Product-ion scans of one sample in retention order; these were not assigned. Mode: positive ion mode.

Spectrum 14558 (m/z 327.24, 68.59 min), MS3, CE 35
| m/z | rel. int. |
|---|---|
| 255.1653 | 100 |
| 187.1772 | 93 |
| 237.2767 | 26 |
| 98.0349 | 18 |
| 143.0944 | 6 |
| 281.2751 | 3 |
| 309.2698 | 3 |
| 238.2118 | 2 |

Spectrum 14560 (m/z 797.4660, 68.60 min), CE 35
| m/z | rel. int. |
|---|---|
| 599.3186 | 100 |
| 441.2975 | 57 |
| 423.3622 | 41 |
| 581.4048 | 23 |
| 617.2233 | 14 |
| 405.4802 | 6 |
| 616.3740 | 3 |
| 365.2449 | 3 |
| 383.3972 | 3 |
| 635.0529 | 3 |

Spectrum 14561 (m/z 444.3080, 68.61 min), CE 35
| m/z | rel. int. |
|---|---|
| 426.2816 | 100 |
| 327.2084 | 51 |
| 398.3229 | 31 |
| 301.3187 | 19 |
| 313.2787 | 9 |
| 287.3033 | 6 |

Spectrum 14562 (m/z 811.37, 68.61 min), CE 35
| m/z | rel. int. |
|---|---|
| 792.7017 | 100 |
| 793.7230 | 35 |
| 736.5265 | 34 |
| 624.1535 | 33 |
| 339.1537 | 28 |
| 704.4691 | 23 |
| 777.4605 | 22 |
| 746.7681 | 22 |
| 343.2779 | 21 |
| 773.4266 | 20 |
| 530.9736 | 19 |
| 595.7227 | 18 |
| 566.2792 | 18 |
| 651.2182 | 17 |
| 752.6022 | 15 |
| 710.7381 | 15 |
| 767.6196 | 15 |
| 717.1703 | 15 |
| 567.8615 | 14 |
| 650.3793 | 11 |
| 464.7813 | 11 |
| 496.5306 | 11 |
| 695.8087 | 10 |
| 273.2566 | 10 |
| 449.3887 | 9 |
| 473.8545 | 9 |
| 648.4806 | 9 |
| 602.5934 | 8 |
| 667.1462 | 8 |
| 776.6480 | 8 |
| 722.6076 | 8 |
| 753.3805 | 7 |
| 627.2739 | 7 |
| 639.9529 | 7 |
| 618.6166 | 6 |
| 663.6370 | 6 |

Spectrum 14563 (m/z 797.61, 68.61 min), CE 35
| m/z | rel. int. |
|---|---|
| 599.3121 | 100 |
| 441.3880 | 54 |
| 423.4355 | 46 |
| 581.3922 | 22 |
| 617.1387 | 15 |
| 405.3619 | 6 |
| 365.3846 | 2 |
| 635.1230 | 2 |

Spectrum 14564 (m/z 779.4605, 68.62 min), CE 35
| m/z | rel. int. |
|---|---|
| 423.4601 | 100 |
| 581.3056 | 69 |
| 599.4283 | 30 |
| 626.6916 | 11 |
| 625.7211 | 9 |
| 391.2817 | 7 |
| 387.2804 | 6 |
| 720.2952 | 6 |
| 445.1205 | 6 |
| 603.1056 | 4 |
| 237.1669 | 4 |
| 657.0463 | 3 |
| 441.3811 | 3 |
| 761.2072 | 3 |
| 549.7849 | 3 |
| 466.4738 | 3 |
| 236.2134 | 3 |

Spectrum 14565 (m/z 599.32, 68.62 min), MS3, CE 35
| m/z | rel. int. |
|---|---|
| 581.4926 | 100 |
| 423.4319 | 63 |
| 441.3186 | 30 |
| 405.3223 | 25 |
| 351.2706 | 7 |
| 379.2632 | 6 |
| 203.1696 | 6 |
| 257.3976 | 6 |
| 381.4103 | 6 |
| 415.2866 | 5 |
| 421.3215 | 4 |
| 213.0449 | 4 |
| 419.2023 | 4 |
| 221.1929 | 3 |
| 243.3081 | 3 |
| 215.2222 | 3 |
| 383.3462 | 3 |
| 255.3578 | 3 |
| 315.3003 | 3 |
| 443.3220 | 3 |
| 365.2650 | 3 |
| 287.1342 | 3 |
| 329.3045 | 3 |
| 247.2216 | 2 |
| 217.2020 | 2 |
| 391.2071 | 2 |
| 281.3848 | 2 |
| 201.2676 | 2 |
| 283.3245 | 2 |
| 543.5576 | 2 |
| 411.4105 | 2 |
| 393.1688 | 2 |
| 229.1273 | 2 |
| 439.3974 | 2 |

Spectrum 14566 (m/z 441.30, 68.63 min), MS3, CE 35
| m/z | rel. int. |
|---|---|
| 423.3864 | 100 |
| 405.4268 | 9 |
| 383.4134 | 6 |
| 411.5462 | 6 |
| 269.1865 | 5 |
| 287.2880 | 4 |
| 365.4957 | 4 |
| 221.2772 | 4 |
| 195.2992 | 4 |
| 393.0130 | 3 |
| 243.2312 | 3 |
| 299.3824 | 3 |
| 285.3896 | 3 |
| 257.2857 | 2 |
| 203.2974 | 2 |
| 131.1829 | 2 |

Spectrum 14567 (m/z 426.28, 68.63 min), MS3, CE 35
| m/z | rel. int. |
|---|---|
| 398.2303 | 100 |
| 286.2718 | 66 |
| 380.3073 | 33 |
| 268.2336 | 10 |
| 327.3114 | 6 |
| 408.2451 | 6 |
| 240.1378 | 3 |
| 300.3057 | 2 |
| 224.3308 | 2 |

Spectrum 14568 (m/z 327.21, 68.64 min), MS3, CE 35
| m/z | rel. int. |
|---|---|
| 187.1157 | 100 |
| 255.2715 | 79 |
| 97.8641 | 18 |
| 237.3209 | 8 |
| 238.2716 | 3 |
| 169.0920 | 2 |
| 172.3242 | 2 |
| 143.1220 | 2 |

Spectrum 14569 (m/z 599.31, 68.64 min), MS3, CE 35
| m/z | rel. int. |
|---|---|
| 581.5253 | 100 |
| 423.4648 | 85 |
| 441.4091 | 32 |
| 405.3727 | 32 |
| 351.2411 | 18 |
| 203.1121 | 14 |
| 379.2366 | 10 |
| 363.3097 | 8 |
| 563.4483 | 7 |
| 217.2661 | 7 |
| 247.1759 | 6 |
| 411.4757 | 6 |
| 281.2870 | 5 |
| 365.4567 | 5 |
| 323.1253 | 5 |
| 257.2045 | 5 |
| 553.2273 | 5 |
| 383.3352 | 5 |
| 227.3158 | 5 |
| 493.4926 | 5 |
| 421.3866 | 3 |
| 425.4713 | 3 |
| 229.3691 | 3 |
| 177.0623 | 3 |
| 245.3331 | 3 |
| 377.2338 | 3 |
| 201.0333 | 3 |
| 315.2787 | 3 |
| 509.7823 | 3 |
| 451.4048 | 3 |
| 271.1635 | 3 |
| 285.2039 | 3 |
| 506.3119 | 2 |
| 349.0895 | 2 |
| 353.2668 | 2 |
| 381.4717 | 2 |

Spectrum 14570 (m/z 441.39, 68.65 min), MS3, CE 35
| m/z | rel. int. |
|---|---|
| 423.4856 | 100 |
| 405.3570 | 14 |
| 383.3077 | 7 |
| 203.1149 | 5 |
| 411.2500 | 5 |
| 301.1897 | 4 |
| 195.3052 | 4 |
| 215.1734 | 4 |
| 283.2937 | 3 |
| 188.9805 | 3 |
| 261.1117 | 2 |
| 247.3008 | 2 |
| 233.1569 | 2 |
| 243.4510 | 2 |
| 159.0834 | 2 |
| 245.1669 | 2 |
| 369.3448 | 2 |
| 259.3849 | 2 |
| 297.3906 | 2 |
| 217.0702 | 2 |

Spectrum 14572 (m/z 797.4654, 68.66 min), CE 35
| m/z | rel. int. |
|---|---|
| 599.2929 | 100 |
| 441.2955 | 55 |
| 423.3616 | 38 |
| 581.5079 | 17 |
| 617.0779 | 13 |
| 405.3216 | 7 |

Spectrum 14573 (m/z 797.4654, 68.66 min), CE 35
| m/z | rel. int. |
|---|---|
| 599.3223 | 100 |
| 441.3087 | 54 |
| 423.3997 | 43 |
| 581.3671 | 23 |
| 616.9979 | 22 |
| 405.4091 | 5 |
| 635.0626 | 3 |
| 351.2473 | 2 |
| 365.3553 | 2 |

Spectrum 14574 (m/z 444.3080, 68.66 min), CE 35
| m/z | rel. int. |
|---|---|
| 426.2566 | 100 |
| 327.2491 | 60 |
| 398.3311 | 38 |
| 301.2836 | 22 |
| 313.3226 | 3 |

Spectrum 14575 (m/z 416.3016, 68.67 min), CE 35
| m/z | rel. int. |
|---|---|
| 398.2701 | 100 |
| 380.3253 | 54 |
| 362.2389 | 5 |
| 304.1766 | 2 |

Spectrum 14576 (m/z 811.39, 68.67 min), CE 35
| m/z | rel. int. |
|---|---|
| 792.6266 | 100 |
| 793.6190 | 60 |
| 770.0280 | 46 |
| 776.0190 | 36 |
| 625.5103 | 23 |
| 752.5964 | 21 |
| 412.4420 | 21 |
| 773.9392 | 19 |
| 624.5934 | 18 |
| 785.1015 | 18 |
| 652.7206 | 18 |
| 340.3063 | 17 |
| 655.3300 | 17 |
| 761.7597 | 16 |
| 630.2156 | 13 |
| 623.5598 | 13 |
| 647.9411 | 13 |
| 453.4588 | 12 |
| 584.4235 | 12 |
| 573.3038 | 12 |
| 731.3529 | 12 |
| 658.7294 | 11 |
| 694.2570 | 11 |
| 603.4422 | 11 |
| 612.4691 | 10 |
| 639.9428 | 10 |
| 777.6386 | 10 |
| 566.4040 | 10 |
| 531.1983 | 10 |
| 339.1448 | 10 |
| 576.5317 | 8 |
| 666.5851 | 8 |
| 714.3120 | 8 |
| 455.3848 | 8 |
| 774.7083 | 8 |
| 355.4184 | 7 |

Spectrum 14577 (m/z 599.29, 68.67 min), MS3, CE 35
| m/z | rel. int. |
|---|---|
| 581.4064 | 100 |
| 423.4847 | 63 |
| 441.2833 | 32 |
| 351.3015 | 15 |
| 405.4153 | 14 |
| 365.3891 | 9 |
| 379.2330 | 9 |
| 227.1869 | 6 |
| 383.3508 | 4 |
| 203.1655 | 4 |
| 563.5120 | 4 |
| 261.1646 | 3 |
| 553.2576 | 3 |
| 269.3684 | 3 |
| 393.3798 | 3 |
| 363.2372 | 3 |
| 281.2627 | 3 |
| 406.9633 | 3 |
| 233.1416 | 3 |
| 275.3068 | 3 |
| 255.6908 | 3 |
| 189.0072 | 3 |
| 217.2252 | 3 |
| 419.2338 | 3 |
| 219.1350 | 3 |
| 245.1964 | 3 |
| 257.2515 | 3 |
| 447.2510 | 3 |
| 229.2238 | 2 |
| 421.1557 | 2 |
| 507.6372 | 2 |
| 425.4287 | 2 |
| 247.2294 | 2 |
| 471.3751 | 2 |
| 323.1667 | 2 |
| 545.8358 | 2 |

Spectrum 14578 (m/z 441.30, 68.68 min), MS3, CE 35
| m/z | rel. int. |
|---|---|
| 423.4384 | 100 |
| 411.4428 | 8 |
| 217.2237 | 7 |
| 301.3640 | 7 |
| 177.1608 | 4 |
| 232.9942 | 4 |
| 203.0758 | 4 |
| 393.6296 | 3 |
| 261.1917 | 3 |
| 218.9212 | 3 |
| 247.2012 | 3 |
| 205.1251 | 3 |
| 207.1971 | 3 |
| 273.0814 | 3 |
| 259.6006 | 3 |
| 335.3444 | 3 |
| 343.4885 | 3 |
| 229.1799 | 3 |
| 270.8535 | 3 |
| 313.3635 | 2 |
| 331.1847 | 2 |
| 287.1559 | 2 |
| 295.5342 | 2 |
| 257.4123 | 2 |
| 405.3654 | 2 |

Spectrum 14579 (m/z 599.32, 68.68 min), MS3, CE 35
| m/z | rel. int. |
|---|---|
| 581.4206 | 100 |
| 423.4598 | 54 |
| 441.3738 | 31 |
| 405.4044 | 18 |
| 379.2466 | 9 |
| 421.4710 | 7 |
| 563.5444 | 7 |
| 247.2390 | 6 |
| 351.2617 | 6 |
| 203.1272 | 5 |
| 227.2764 | 5 |
| 365.0971 | 5 |
| 383.4021 | 4 |
| 219.2371 | 4 |
| 245.3494 | 3 |
| 231.3129 | 3 |
| 367.3473 | 3 |
| 325.3995 | 3 |
| 419.5161 | 3 |
| 411.5492 | 3 |
| 229.1601 | 3 |
| 295.3571 | 3 |
| 267.1417 | 3 |
| 283.3304 | 3 |
| 233.2119 | 2 |
| 273.4081 | 2 |
| 259.3326 | 2 |
| 363.1328 | 2 |

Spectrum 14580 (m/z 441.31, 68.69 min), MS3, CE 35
| m/z | rel. int. |
|---|---|
| 423.3162 | 100 |
| 405.5808 | 9 |
| 245.1210 | 9 |
| 203.1893 | 8 |
| 349.5226 | 8 |
| 207.1308 | 8 |
| 255.4661 | 7 |
| 411.5743 | 7 |
| 229.2020 | 6 |
| 247.2713 | 6 |
| 313.2915 | 6 |
| 383.4328 | 5 |
| 221.2921 | 5 |
| 423.9772 | 4 |
| 161.3196 | 4 |
| 301.4822 | 4 |
| 235.3812 | 4 |
| 269.2714 | 4 |
| 329.0013 | 4 |
| 367.7401 | 3 |
| 369.3632 | 3 |
| 273.2533 | 3 |
| 257.2131 | 3 |
| 243.0797 | 2 |
| 189.1082 | 2 |
| 399.6379 | 2 |
| 331.5237 | 2 |
| 413.4550 | 2 |
| 193.2105 | 2 |
| 377.3446 | 2 |
| 159.1030 | 2 |

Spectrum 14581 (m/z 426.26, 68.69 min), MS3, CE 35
| m/z | rel. int. |
|---|---|
| 398.3564 | 100 |
| 286.2490 | 73 |
| 380.3168 | 32 |
| 408.2648 | 12 |
| 327.3379 | 10 |
| 268.2938 | 10 |

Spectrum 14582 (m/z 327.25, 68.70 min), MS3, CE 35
| m/z | rel. int. |
|---|---|
| 187.1601 | 100 |
| 255.2258 | 77 |
| 98.0616 | 16 |
| 237.3249 | 11 |
| 143.0814 | 7 |
| 309.0820 | 4 |

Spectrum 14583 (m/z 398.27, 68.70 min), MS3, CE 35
| m/z | rel. int. |
|---|---|
| 380.3144 | 100 |
| 362.4111 | 9 |
| 279.2796 | 2 |
| 272.2569 | 2 |

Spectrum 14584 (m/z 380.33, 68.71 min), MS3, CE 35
| m/z | rel. int. |
|---|---|
| 362.3809 | 100 |
| 261.3008 | 51 |
| 334.3386 | 47 |
| 279.2448 | 27 |
| 352.3812 | 20 |
| 119.9576 | 12 |
| 208.0996 | 9 |
| 243.2536 | 7 |
| 350.4237 | 7 |
| 200.1385 | 6 |
| 226.1432 | 6 |
| 240.2651 | 5 |
| 177.0949 | 4 |
| 272.9682 | 4 |
| 336.3173 | 3 |
| 165.2273 | 3 |
| 286.1859 | 3 |
| 173.1752 | 2 |

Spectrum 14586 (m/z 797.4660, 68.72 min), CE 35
| m/z | rel. int. |
|---|---|
| 599.2919 | 100 |
| 441.3124 | 54 |
| 423.3913 | 42 |
| 617.1111 | 21 |
| 581.5523 | 17 |
| 405.2732 | 7 |
| 580.9276 | 2 |

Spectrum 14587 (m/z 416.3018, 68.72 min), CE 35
| m/z | rel. int. |
|---|---|
| 398.3029 | 100 |
| 380.3020 | 59 |
| 362.3326 | 6 |

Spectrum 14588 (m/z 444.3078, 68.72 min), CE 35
| m/z | rel. int. |
|---|---|
| 426.2880 | 100 |
| 327.3120 | 61 |
| 427.3163 | 30 |
| 398.2793 | 26 |
| 301.3041 | 22 |
| 328.2923 | 15 |
| 399.3313 | 10 |

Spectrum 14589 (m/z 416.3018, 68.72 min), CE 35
| m/z | rel. int. |
|---|---|
| 399.3362 | 100 |
| 381.3186 | 51 |
| 398.4557 | 15 |
| 363.3403 | 5 |
| 380.4186 | 4 |

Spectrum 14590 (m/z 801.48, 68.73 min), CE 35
| m/z | rel. int. |
|---|---|
| 603.4734 | 100 |
| 442.7521 | 95 |
| 602.4009 | 84 |
| 425.1322 | 52 |
| 523.3173 | 48 |
| 585.4249 | 46 |
| 638.5874 | 41 |
| 582.5302 | 40 |
| 620.5499 | 29 |
| 600.2584 | 27 |
| 584.4011 | 26 |
| 601.7596 | 24 |
| 509.5523 | 20 |
| 601.1418 | 19 |
| 364.1674 | 15 |
| 621.3995 | 15 |
| 444.4274 | 11 |
| 407.4896 | 11 |
| 583.4173 | 9 |
| 636.7372 | 7 |
| 425.7770 | 6 |
| 571.9092 | 5 |

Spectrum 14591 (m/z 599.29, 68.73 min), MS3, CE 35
| m/z | rel. int. |
|---|---|
| 581.4548 | 100 |
| 423.5355 | 61 |
| 441.4278 | 43 |
| 405.3808 | 33 |
| 365.2224 | 8 |
| 257.3052 | 7 |
| 217.2586 | 7 |
| 363.3858 | 6 |
| 247.1325 | 6 |
| 311.2583 | 5 |
| 421.5363 | 5 |
| 235.1540 | 5 |
| 379.3490 | 5 |
| 422.9295 | 5 |
| 347.4420 | 5 |
| 225.0989 | 5 |
| 176.8113 | 4 |
| 381.3523 | 4 |
| 411.6497 | 4 |
| 299.2194 | 4 |
| 261.1903 | 4 |
| 215.3104 | 3 |
| 203.1360 | 3 |
| 351.0789 | 3 |
| 515.3979 | 3 |
| 301.4000 | 3 |
| 297.2192 | 3 |
| 475.5283 | 3 |
| 329.2743 | 3 |
| 339.3139 | 3 |
| 403.3607 | 3 |
| 201.3360 | 3 |
| 243.3540 | 3 |
| 221.3187 | 3 |
| 191.0661 | 3 |
| 393.4247 | 2 |

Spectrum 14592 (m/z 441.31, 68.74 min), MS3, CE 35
| m/z | rel. int. |
|---|---|
| 423.3727 | 100 |
| 405.4717 | 10 |
| 247.1904 | 9 |
| 411.4170 | 8 |
| 217.2662 | 6 |
| 261.3438 | 4 |
| 301.3998 | 4 |
| 203.0606 | 4 |
| 201.2372 | 4 |
| 177.0762 | 3 |
| 367.5656 | 3 |
| 369.6259 | 3 |
| 191.0575 | 3 |
| 245.2801 | 3 |
| 219.1603 | 3 |
| 195.1209 | 3 |
| 235.1958 | 2 |
| 349.1788 | 2 |
| 371.4290 | 2 |
| 313.4315 | 2 |

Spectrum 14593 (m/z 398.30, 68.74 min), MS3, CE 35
| m/z | rel. int. |
|---|---|
| 380.3575 | 100 |
| 362.2840 | 7 |
| 272.2177 | 2 |
| 279.2844 | 2 |

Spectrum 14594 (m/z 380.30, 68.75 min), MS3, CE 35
| m/z | rel. int. |
|---|---|
| 362.4259 | 100 |
| 261.2699 | 51 |
| 334.3966 | 37 |
| 279.1679 | 32 |
| 352.3410 | 24 |
| 243.2836 | 16 |
| 119.9868 | 11 |
| 208.1142 | 8 |
| 226.0706 | 8 |
| 316.2963 | 7 |
| 177.1876 | 4 |
| 149.1284 | 4 |
| 336.5064 | 4 |
| 222.2102 | 4 |
| 201.1973 | 4 |
| 298.1357 | 3 |
| 310.1469 | 3 |
| 187.2089 | 2 |
| 165.1933 | 2 |
| 251.2390 | 2 |
| 283.9288 | 2 |
| 147.0459 | 2 |

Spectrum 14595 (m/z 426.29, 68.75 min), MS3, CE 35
| m/z | rel. int. |
|---|---|
| 398.2813 | 100 |
| 286.1945 | 66 |
| 380.3170 | 29 |
| 268.2262 | 10 |
| 408.2243 | 8 |
| 327.2792 | 6 |
| 240.2141 | 2 |

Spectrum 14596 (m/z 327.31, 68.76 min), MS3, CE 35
| m/z | rel. int. |
|---|---|
| 187.0635 | 100 |
| 255.1749 | 78 |
| 237.3256 | 14 |
| 98.0193 | 12 |
| 143.1479 | 6 |
| 281.2415 | 2 |

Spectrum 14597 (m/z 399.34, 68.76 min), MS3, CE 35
| m/z | rel. int. |
|---|---|
| 381.3465 | 100 |
| 363.3595 | 8 |

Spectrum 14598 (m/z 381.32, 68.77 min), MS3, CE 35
| m/z | rel. int. |
|---|---|
| 363.3722 | 100 |
| 335.3499 | 59 |
| 280.2026 | 32 |
| 353.4147 | 27 |
| 262.2740 | 22 |
| 244.3492 | 16 |
| 279.2644 | 13 |
| 261.2869 | 10 |
| 241.4233 | 9 |
| 334.7124 | 6 |
| 178.1920 | 5 |
| 337.1495 | 5 |
| 163.8727 | 5 |
| 300.3446 | 5 |
| 223.1260 | 4 |
| 309.1404 | 4 |
| 281.0454 | 4 |
| 351.3530 | 4 |
| 119.9116 | 4 |
| 251.3291 | 3 |
| 152.1196 | 3 |
| 159.3061 | 3 |
| 208.2038 | 3 |
| 259.3285 | 3 |
| 352.0833 | 3 |
| 202.3510 | 2 |
| 210.2192 | 2 |
| 163.0500 | 2 |
| 174.0958 | 2 |

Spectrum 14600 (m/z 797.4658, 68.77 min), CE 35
| m/z | rel. int. |
|---|---|
| 599.3163 | 100 |
| 441.3087 | 61 |
| 423.4285 | 46 |
| 581.3880 | 26 |
| 617.2574 | 17 |
| 405.3358 | 6 |
| 616.6158 | 5 |
| 635.0281 | 3 |
| 383.4296 | 2 |

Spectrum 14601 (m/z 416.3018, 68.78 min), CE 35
| m/z | rel. int. |
|---|---|
| 398.3010 | 100 |
| 380.3105 | 50 |
| 362.3060 | 7 |
| 304.1680 | 2 |

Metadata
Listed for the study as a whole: food metagenome, blank sample
Acquired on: LTQ-FT (Thermo Fisher Scientific)
Run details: organism: food metagenome; food: Natto
Project: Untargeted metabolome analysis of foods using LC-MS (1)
